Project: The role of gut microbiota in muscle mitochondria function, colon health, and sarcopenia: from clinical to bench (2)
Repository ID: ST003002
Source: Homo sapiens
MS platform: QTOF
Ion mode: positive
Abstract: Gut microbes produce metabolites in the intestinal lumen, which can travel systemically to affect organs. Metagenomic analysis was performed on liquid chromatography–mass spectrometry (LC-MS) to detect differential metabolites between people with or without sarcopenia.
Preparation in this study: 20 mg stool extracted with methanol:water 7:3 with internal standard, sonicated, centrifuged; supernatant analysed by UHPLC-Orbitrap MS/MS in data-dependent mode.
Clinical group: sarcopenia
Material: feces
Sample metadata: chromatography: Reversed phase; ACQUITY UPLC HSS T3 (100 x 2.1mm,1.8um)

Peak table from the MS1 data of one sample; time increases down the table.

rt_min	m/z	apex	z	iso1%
11.60	415.320	6.5e2	-	-
11.60	455.314	9.7e2	-	-
11.60	418.342	3.3e2	-	-
11.62	430.376	6.5e2	-	-
11.62	158.964	3.4e2	-	-
11.65	663.453	4.7e2	-	-
11.65	461.361	2.6e2	-	-
11.67	1001.284	3.6e2	-	-
11.68	395.313	5.1e2	-	-
11.69	998.285	5.4e2	1	98
11.69	165.091	3.8e2	-	-
11.70	399.306	3.3e2	-	-
11.72	501.360	3.0e2	-	-
11.73	468.388	2.9e2	-	-
11.75	556.441	3.3e2	-	-
11.76	1000.284	5.0e2	-	-
11.77	658.507	3.0e2	-	-
11.77	600.466	2.9e2	-	-
11.79	306.279	4.2e2	-	-
11.81	1001.284	2.8e2	-	-
11.82	443.349	1.1e3	1	31
11.83	483.344	6.9e2	-	-
11.89	600.415	5.5e2	-	-
11.94	87.044	3.9e2	-	-
11.95	429.335	7.3e2	-	-
11.97	496.419	2.6e2	-	-
11.98	332.295	9.9e2	-	-
11.98	158.964	3.9e2	-	-
12.04	570.916	7.6e2	1	36
12.04	101.071	3.6e2	-	-
12.05	584.422	9.8e2	-	-
12.05	443.337	4.8e2	-	-
12.05	399.308	3.6e2	-	-
12.05	413.323	2.5e2	-	-
12.06	130.159	6.0e2	-	-
12.06	487.360	4.4e2	-	-
12.07	469.328	1.1e3	1	42
12.07	80.948	9.5e2	-	-
12.07	229.141	4.6e2	-	-
12.08	184.889	6.5e2	-	-
